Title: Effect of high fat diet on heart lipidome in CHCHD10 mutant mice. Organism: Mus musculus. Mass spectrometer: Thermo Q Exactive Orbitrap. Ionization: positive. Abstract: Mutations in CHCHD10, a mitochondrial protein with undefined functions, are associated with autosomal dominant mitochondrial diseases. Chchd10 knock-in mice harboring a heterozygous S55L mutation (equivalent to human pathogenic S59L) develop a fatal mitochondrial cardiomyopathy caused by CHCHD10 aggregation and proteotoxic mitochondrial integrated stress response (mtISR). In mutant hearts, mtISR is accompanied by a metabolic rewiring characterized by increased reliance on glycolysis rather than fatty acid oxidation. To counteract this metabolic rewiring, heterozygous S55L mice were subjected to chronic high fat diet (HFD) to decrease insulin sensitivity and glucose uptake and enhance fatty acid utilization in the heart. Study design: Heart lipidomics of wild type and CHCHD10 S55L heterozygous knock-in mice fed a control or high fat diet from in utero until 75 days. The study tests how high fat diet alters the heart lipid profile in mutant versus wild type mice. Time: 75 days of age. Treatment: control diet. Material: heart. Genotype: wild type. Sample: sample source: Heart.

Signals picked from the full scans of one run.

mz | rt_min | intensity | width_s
591.5701 | 22.73 | 6.4e5 | 9
686.6138 | 22.73 | 4.9e5 | 8
660.5562 | 22.73 | 4.9e5 | 10
1044.7973 | 22.73 | 4.6e5 | 8
1042.8173 | 22.73 | 4.4e5 | 10
655.6249 | 22.73 | 4.3e5 | 5
859.4865 | 22.73 | 3.8e5 | 6
651.5330 | 22.75 | 3.4e6 | 19
608.6328 | 22.75 | 2.9e6 | 8
737.7476 | 22.75 | 1.4e6 | 9
751.7643 | 22.75 | 1.1e6 | 8
694.6796 | 22.75 | 9.4e5 | 7
708.6969 | 22.75 | 8.6e5 | 7
1058.8343 | 22.75 | 8.4e5 | 3
609.5817 | 22.75 | 6.5e5 | 10
605.5494 | 22.75 | 6.1e5 | 9
654.6220 | 22.75 | 5.6e5 | 12
770.6668 | 22.75 | 4.8e5 | 8
613.5172 | 22.75 | 4.6e5 | 7
583.5670 | 22.75 | 4.3e5 | 9
907.7774 | 22.75 | 2.9e5 | 12
397.3673 | 22.75 | 2.8e5 | 7
775.2724 | 22.75 | 2.7e5 | 10
760.6436 | 22.77 | 1.7e6 | 10
734.6293 | 22.77 | 1.1e6 | 8
1060.8309 | 22.77 | 7.2e5 | 9
698.6459 | 22.77 | 7.0e5 | 8
787.6044 | 22.77 | 6.7e5 | 16
661.6100 | 22.77 | 5.4e5 | 6
383.3303 | 22.77 | 5.1e5 | 10
876.8012 | 22.77 | 5.0e5 | 22
629.5861 | 22.77 | 5.0e5 | 9
917.7989 | 22.77 | 4.3e5 | 12
742.6115 | 22.77 | 4.2e5 | 8
902.8156 | 22.77 | 3.5e5 | 17
724.7358 | 22.77 | 3.5e5 | 6
812.6121 | 22.77 | 3.4e5 | 15
676.5374 | 22.77 | 2.9e5 | 10
673.5167 | 22.77 | 2.8e5 | 8
884.7331 | 22.79 | 2.0e6 | 14
1129.3162 | 22.79 | 8.1e5 | 7
635.5952 | 22.79 | 6.6e5 | 9
1128.3154 | 22.79 | 6.2e5 | 10
932.7882 | 22.79 | 6.1e5 | 14
891.7834 | 22.79 | 5.1e5 | 20
812.6953 | 22.79 | 3.2e5 | 6
570.4565 | 22.79 | 2.7e5 | 10
1032.8201 | 22.81 | 2.0e6 | 8
872.7096 | 22.81 | 1.8e6 | 8
746.6636 | 22.81 | 7.6e5 | 13
1171.7514 | 22.81 | 5.3e5 | 13
944.7388 | 22.81 | 4.7e5 | 16
855.7428 | 22.81 | 4.5e5 | 13
881.7574 | 22.81 | 3.7e5 | 12
797.7035 | 22.81 | 3.0e5 | 9
618.5895 | 22.81 | 2.7e5 | 6
834.7168 | 22.83 | 3.3e6 | 20
1058.8161 | 22.83 | 1.0e6 | 7
708.6483 | 22.83 | 9.6e5 | 14
607.5067 | 22.83 | 4.8e5 | 7
617.5841 | 22.83 | 3.5e5 | 8
1020.7982 | 22.83 | 3.1e5 | 5
860.7326 | 22.85 | 4.2e6 | 14
936.7644 | 22.85 | 1.4e6 | 14
1028.8029 | 22.85 | 1.2e6 | 12
835.4863 | 22.85 | 7.8e5 | 14
852.5165 | 22.85 | 5.2e5 | 14
704.6904 | 22.85 | 4.6e5 | 13
619.5276 | 22.85 | 4.0e5 | 14
853.4955 | 22.85 | 3.6e5 | 7
647.5967 | 22.85 | 2.9e5 | 13
886.7475 | 22.87 | 2.7e6 | 19
910.7486 | 22.87 | 1.6e6 | 19
682.6340 | 22.87 | 1.4e6 | 13
786.6598 | 22.87 | 1.1e6 | 21
685.6128 | 22.87 | 9.6e5 | 22
836.6763 | 22.87 | 7.3e5 | 14
385.2732 | 22.87 | 5.2e5 | 14
734.5684 | 22.87 | 5.0e5 | 23
1056.8282 | 22.87 | 3.3e5 | 14
793.6124 | 22.87 | 3.3e5 | 8
828.6494 | 22.89 | 3.9e6 | 8
636.5547 | 22.89 | 6.5e5 | 12
699.5936 | 22.89 | 3.9e5 | 8
726.6957 | 22.89 | 3.6e5 | 8
671.5766 | 22.89 | 3.0e5 | 10
794.6185 | 22.91 | 7.1e5 | 12
853.5163 | 22.91 | 3.5e5 | 6
656.6168 | 22.91 | 2.9e5 | 7
772.6808 | 22.91 | 2.7e5 | 11
664.6596 | 22.93 | 2.5e6 | 8
646.6483 | 22.93 | 1.7e6 | 9
887.7514 | 22.93 | 1.6e6 | 16
684.6127 | 22.93 | 1.5e6 | 11
892.7170 | 22.93 | 1.5e6 | 8
338.3412 | 22.93 | 9.3e5 | 75
937.7674 | 22.93 | 8.3e5 | 15
1182.9253 | 22.93 | 7.3e5 | 6
737.0573 | 22.93 | 4.9e5 | 17
1054.8183 | 22.93 | 4.8e5 | 14
837.6794 | 22.93 | 4.2e5 | 16
855.7043 | 22.93 | 3.1e5 | 6
392.2871 | 22.93 | 2.9e5 | 11
936.9297 | 22.93 | 2.7e5 | 8
754.6699 | 22.93 | 2.7e5 | 6
1068.3480 | 22.94 | 3.9e6 | 9
810.6593 | 22.94 | 9.5e5 | 12
696.6858 | 22.94 | 8.4e5 | 9
1004.8031 | 22.94 | 5.9e5 | 6
664.9449 | 22.94 | 3.1e5 | 8
958.7870 | 22.96 | 1.7e6 | 7
736.6437 | 22.96 | 1.4e6 | 9
782.6442 | 22.96 | 1.0e6 | 7
710.6291 | 22.96 | 9.8e5 | 8
622.6491 | 22.96 | 9.5e5 | 6
653.5485 | 22.96 | 8.3e5 | 11
549.4875 | 22.96 | 8.2e5 | 7
863.6953 | 22.96 | 4.7e5 | 6
826.7125 | 22.96 | 4.2e5 | 6
784.6969 | 22.96 | 3.8e5 | 5
663.9489 | 22.96 | 3.7e5 | 22
676.9989 | 22.96 | 3.4e5 | 19
712.6341 | 22.96 | 3.3e5 | 6
877.8033 | 22.96 | 3.3e5 | 6
735.5718 | 22.96 | 2.8e5 | 7
589.5191 | 22.96 | 2.7e5 | 7
810.7172 | 22.98 | 2.5e6 | 8
912.7634 | 22.98 | 2.2e6 | 12
938.7782 | 22.98 | 1.2e6 | 8
1042.8187 | 22.98 | 1.2e6 | 6
615.5342 | 22.98 | 9.3e5 | 16
687.6264 | 22.98 | 7.7e5 | 6
763.6626 | 22.98 | 7.5e5 | 7
838.6914 | 22.98 | 7.3e5 | 6
888.7067 | 22.98 | 5.9e5 | 7
784.6596 | 22.98 | 5.1e5 | 5
919.8141 | 22.98 | 4.7e5 | 8
704.6546 | 22.98 | 4.5e5 | 4
965.7995 | 22.98 | 4.5e5 | 7
728.6534 | 22.98 | 4.1e5 | 5
970.8404 | 22.98 | 3.7e5 | 6
972.7688 | 22.98 | 3.2e5 | 5
909.7915 | 22.98 | 2.7e5 | 6
722.6646 | 23.00 | 4.2e6 | 7
836.7316 | 23.00 | 4.1e6 | 18
696.6497 | 23.00 | 2.7e6 | 9
636.7017 | 23.00 | 9.2e5 | 9
914.7221 | 23.00 | 5.2e5 | 5
809.4906 | 23.02 | 2.4e6 | 5
962.7948 | 23.02 | 2.2e6 | 6
892.7944 | 23.02 | 8.5e5 | 9
475.4293 | 23.04 | 1.5e6 | 8
355.3353 | 23.04 | 1.4e6 | 7
359.2211 | 23.04 | 7.1e5 | 8
629.5497 | 23.06 | 4.9e6 | 19
838.6659 | 23.06 | 4.8e6 | 7
331.1900 | 23.06 | 4.4e6 | 8
823.6574 | 23.06 | 3.4e6 | 8
796.7081 | 23.06 | 3.3e6 | 11
495.3465 | 23.06 | 3.2e6 | 8
521.3624 | 23.06 | 3.0e6 | 8
465.4451 | 23.06 | 3.0e6 | 7
1142.3667 | 23.06 | 2.7e6 | 7
395.3666 | 23.06 | 2.6e6 | 11
686.5223 | 23.06 | 2.5e6 | 8
313.2886 | 23.06 | 2.4e6 | 7
427.2841 | 23.06 | 2.3e6 | 8
585.5390 | 23.06 | 2.1e6 | 8
263.1275 | 23.06 | 2.1e6 | 8
453.2995 | 23.06 | 1.9e6 | 8
413.2682 | 23.06 | 1.8e6 | 8
537.3919 | 23.06 | 1.7e6 | 7
259.2417 | 23.06 | 1.7e6 | 5
299.2730 | 23.06 | 1.6e6 | 6
493.3309 | 23.06 | 1.5e6 | 6
345.2059 | 23.06 | 1.4e6 | 5
251.1274 | 23.06 | 1.4e6 | 6
543.4920 | 23.06 | 8.6e5 | 8
527.3727 | 23.06 | 8.3e5 | 5
273.2572 | 23.06 | 8.1e5 | 8
421.3823 | 23.06 | 5.9e5 | 8
423.3978 | 23.06 | 5.2e5 | 9
507.3466 | 23.08 | 5.3e6 | 8
373.2368 | 23.08 | 4.9e6 | 9
796.5544 | 23.08 | 4.4e6 | 8
575.4087 | 23.08 | 4.2e6 | 9
833.5835 | 23.08 | 4.0e6 | 12
727.5652 | 23.08 | 4.0e6 | 9
599.5534 | 23.08 | 3.9e6 | 9
563.4095 | 23.08 | 3.9e6 | 7
387.2525 | 23.08 | 3.8e6 | 9
327.3042 | 23.08 | 3.4e6 | 8
481.3308 | 23.08 | 3.3e6 | 7
477.4450 | 23.08 | 3.1e6 | 8
1145.3675 | 23.08 | 2.7e6 | 5
589.4254 | 23.08 | 2.5e6 | 8
796.5691 | 23.08 | 2.5e6 | 7
439.2840 | 23.08 | 2.4e6 | 9
409.3825 | 23.08 | 2.3e6 | 9
731.5744 | 23.08 | 2.0e6 | 7
271.2417 | 23.08 | 1.8e6 | 5
381.2421 | 23.08 | 1.6e6 | 5
469.3318 | 23.08 | 1.5e6 | 8
597.5391 | 23.08 | 1.4e6 | 4
367.3357 | 23.08 | 1.4e6 | 9
339.3044 | 23.08 | 8.3e5 | 9
369.3513 | 23.08 | 7.9e5 | 16
449.4132 | 23.08 | 7.9e5 | 5
531.4923 | 23.08 | 7.6e5 | 11
443.3155 | 23.08 | 7.3e5 | 7
401.2685 | 23.08 | 5.6e5 | 8
257.2261 | 23.08 | 5.1e5 | 7
367.2260 | 23.08 | 4.9e5 | 8
545.5080 | 23.10 | 3.9e6 | 8
549.3936 | 23.10 | 3.4e6 | 7
685.5190 | 23.10 | 3.4e6 | 11
631.4715 | 23.10 | 3.3e6 | 7
617.4554 | 23.10 | 3.3e6 | 9
463.4291 | 23.10 | 2.5e6 | 8
319.1901 | 23.10 | 2.4e6 | 8
643.4717 | 23.10 | 2.4e6 | 7
781.6116 | 23.10 | 2.2e6 | 9
341.3200 | 23.10 | 2.0e6 | 9
611.5548 | 23.10 | 1.8e6 | 6
657.4877 | 23.10 | 1.8e6 | 11
381.3512 | 23.10 | 1.6e6 | 8
385.2370 | 23.10 | 1.3e6 | 8
328.3077 | 23.10 | 1.3e6 | 8
725.5483 | 23.10 | 1.1e6 | 9
355.2260 | 23.10 | 7.5e5 | 8
353.3199 | 23.10 | 6.8e5 | 11
586.5426 | 23.12 | 1.2e6 | 8
950.7326 | 23.12 | 1.1e6 | 5
407.3666 | 23.12 | 6.6e5 | 8
285.2572 | 23.12 | 5.5e5 | 9
325.2886 | 23.12 | 5.2e5 | 8
828.6837 | 23.14 | 5.1e6 | 8
888.7646 | 23.14 | 5.1e6 | 14
914.7793 | 23.14 | 3.8e6 | 20
964.7928 | 23.14 | 1.7e6 | 12
817.6689 | 23.14 | 1.1e6 | 11
651.5338 | 23.14 | 1.0e6 | 4
678.6765 | 23.14 | 9.2e5 | 6
762.6598 | 23.16 | 2.2e6 | 8
938.7794 | 23.18 | 2.3e6 | 9
750.5585 | 23.18 | 7.5e5 | 20
810.7171 | 23.18 | 7.0e5 | 8
954.7903 | 23.18 | 6.7e5 | 6
899.7676 | 23.18 | 5.7e5 | 7
826.6691 | 23.18 | 5.0e5 | 6
834.5919 | 23.20 | 4.0e6 | 13
760.5845 | 23.20 | 3.5e6 | 5
788.6750 | 23.20 | 3.5e6 | 13
810.5999 | 23.20 | 3.1e6 | 5
788.6158 | 23.20 | 2.5e6 | 5
890.7222 | 23.20 | 2.4e6 | 17
836.6130 | 23.20 | 1.9e6 | 5
786.6002 | 23.20 | 1.6e6 | 18
768.5519 | 23.20 | 1.3e6 | 4
965.8001 | 23.20 | 9.7e5 | 8
532.4109 | 23.20 | 9.6e5 | 151
758.5681 | 23.20 | 8.4e5 | 21
632.6340 | 23.20 | 7.5e5 | 9
782.5703 | 23.20 | 6.8e5 | 23
734.5684 | 23.20 | 6.1e5 | 8
1069.3477 | 23.20 | 4.5e5 | 4
313.2733 | 23.20 | 4.1e5 | 23
624.5067 | 23.20 | 3.6e5 | 11
473.3986 | 23.20 | 3.6e5 | 23
665.4595 | 23.20 | 3.3e5 | 4
604.5368 | 23.22 | 3.2e6 | 27
630.5529 | 23.22 | 2.4e6 | 18
843.7105 | 23.22 | 1.3e6 | 8
966.7526 | 23.22 | 1.2e6 | 11
940.7380 | 23.22 | 9.3e5 | 7
579.5255 | 23.22 | 8.2e5 | 6
339.2889 | 23.22 | 6.7e5 | 17
808.5821 | 23.22 | 6.2e5 | 20
648.7382 | 23.22 | 5.9e5 | 8
1187.7519 | 23.22 | 5.6e5 | 12
807.5725 | 23.22 | 5.6e5 | 16
634.5404 | 23.22 | 4.9e5 | 25
958.7871 | 23.22 | 4.8e5 | 8
574.4912 | 23.22 | 4.7e5 | 15
482.4048 | 23.22 | 4.3e5 | 40
383.3304 | 23.22 | 4.0e5 | 12
565.5662 | 23.22 | 3.1e5 | 22
748.5264 | 23.22 | 2.9e5 | 18
864.7062 | 23.24 | 3.3e6 | 15
815.6955 | 23.24 | 1.6e6 | 12
794.6456 | 23.24 | 8.3e5 | 11
710.6653 | 23.24 | 7.9e5 | 8
1042.7831 | 23.24 | 7.1e5 | 6
635.5414 | 23.24 | 6.3e5 | 11
618.5127 | 23.24 | 5.2e5 | 25
990.8134 | 23.24 | 5.2e5 | 11
710.7009 | 23.24 | 4.5e5 | 8
732.7220 | 23.24 | 4.5e5 | 10
604.6023 | 23.24 | 4.3e5 | 13
751.5611 | 23.24 | 4.2e5 | 13
642.6028 | 23.24 | 3.9e5 | 12
920.3122 | 23.24 | 3.6e5 | 10
684.6498 | 23.24 | 3.6e5 | 8
341.3046 | 23.24 | 3.4e5 | 22
549.4872 | 23.24 | 3.0e5 | 13
694.6335 | 23.24 | 2.8e5 | 8
754.7279 | 23.24 | 2.8e5 | 8
1032.8347 | 23.26 | 3.6e6 | 11
940.7945 | 23.26 | 2.3e6 | 17
838.6918 | 23.26 | 1.8e6 | 11
712.6445 | 23.26 | 1.8e6 | 11
966.8104 | 23.26 | 1.6e6 | 28
724.7164 | 23.26 | 1.2e6 | 10
878.7227 | 23.26 | 8.6e5 | 8
904.7376 | 23.26 | 7.3e5 | 8
631.5642 | 23.26 | 6.4e5 | 20
522.5606 | 23.26 | 6.1e5 | 7
776.6753 | 23.26 | 3.8e5 | 11
1035.8505 | 23.26 | 3.7e5 | 14
750.6602 | 23.26 | 3.7e5 | 11
607.5646 | 23.26 | 3.6e5 | 18
398.4354 | 23.26 | 3.4e5 | 6
995.3300 | 23.26 | 3.3e5 | 7
1083.8528 | 23.26 | 3.1e5 | 7
739.0550 | 23.26 | 3.1e5 | 13
636.6284 | 23.26 | 2.9e5 | 13
666.6033 | 23.26 | 2.8e5 | 8
838.7480 | 23.28 | 2.7e6 | 10
738.6596 | 23.28 | 2.0e6 | 11
388.3415 | 23.28 | 6.3e5 | 38
680.6911 | 23.28 | 5.6e5 | 12
737.0568 | 23.28 | 5.6e5 | 24
956.8020 | 23.28 | 5.2e5 | 13
657.5813 | 23.28 | 3.8e5 | 17
942.7532 | 23.30 | 4.5e6 | 18
1070.8512 | 23.30 | 1.4e6 | 11
662.9470 | 23.30 | 8.2e5 | 48
1100.8615 | 23.30 | 6.2e5 | 8
997.8687 | 23.30 | 5.3e5 | 10
982.8192 | 23.30 | 4.2e5 | 11
1024.8854 | 23.30 | 3.8e5 | 7
921.8286 | 23.30 | 3.4e5 | 10
948.9671 | 23.30 | 3.4e5 | 10
782.7219 | 23.30 | 2.9e5 | 6
764.6754 | 23.32 | 3.3e6 | 17
916.7383 | 23.32 | 2.8e6 | 13
1008.8343 | 23.32 | 2.4e6 | 10
856.7280 | 23.32 | 1.8e6 | 22
1059.8510 | 23.32 | 1.4e6 | 19
338.3412 | 23.32 | 1.1e6 | 28
870.6951 | 23.32 | 1.0e6 | 7
614.5729 | 23.32 | 8.6e5 | 11
802.6911 | 23.32 | 4.5e5 | 11
824.7323 | 23.32 | 2.7e5 | 16
613.5710 | 23.34 | 1.2e6 | 7
1034.8451 | 23.34 | 9.2e5 | 14
750.6963 | 23.34 | 7.9e5 | 10
832.8831 | 23.34 | 3.1e5 | 10
972.7800 | 23.34 | 2.9e5 | 7
1010.8899 | 23.34 | 2.8e5 | 5
858.7262 | 23.34 | 2.8e5 | 11
837.5210 | 23.36 | 3.2e6 | 8
1018.7838 | 23.36 | 1.6e6 | 13
726.6595 | 23.36 | 7.9e5 | 14
764.5210 | 23.36 | 3.6e5 | 11
768.7434 | 23.36 | 2.7e5 | 8
840.7067 | 23.38 | 5.3e6 | 13
578.5220 | 23.38 | 3.0e6 | 20
724.6807 | 23.38 | 2.0e6 | 8
802.7635 | 23.38 | 5.4e5 | 13
412.4508 | 23.38 | 3.5e5 | 10
663.6274 | 23.38 | 3.2e5 | 18
769.5562 | 23.38 | 3.0e5 | 10
828.7785 | 23.38 | 2.9e5 | 12
942.8090 | 23.40 | 1.9e6 | 18
1044.7989 | 23.40 | 1.3e6 | 13
698.6645 | 23.40 | 7.7e5 | 8
738.7309 | 23.40 | 5.4e5 | 11
896.7105 | 23.40 | 4.2e5 | 5
992.8244 | 23.40 | 4.1e5 | 20
904.9400 | 23.40 | 3.0e5 | 7
632.5679 | 23.40 | 2.9e5 | 16
570.4565 | 23.40 | 2.8e5 | 23
680.4790 | 23.40 | 2.7e5 | 19
684.2014 | 23.40 | 2.6e5 | 17
1084.8657 | 23.42 | 3.5e6 | 11
752.6748 | 23.42 | 1.4e6 | 13
967.8140 | 23.42 | 1.0e6 | 25
664.7318 | 23.42 | 9.4e5 | 11
663.9484 | 23.42 | 4.5e5 | 23
694.7057 | 23.42 | 4.3e5 | 7
808.6596 | 23.42 | 3.7e5 | 7
490.4251 | 23.42 | 2.7e5 | 18
778.6909 | 23.44 | 1.5e6 | 13
665.6429 | 23.44 | 4.7e5 | 7
910.7820 | 23.44 | 3.8e5 | 10
936.8005 | 23.44 | 3.2e5 | 5
647.6326 | 23.44 | 2.8e5 | 8
392.2873 | 23.44 | 2.8e5 | 32
706.7071 | 23.44 | 2.8e5 | 5
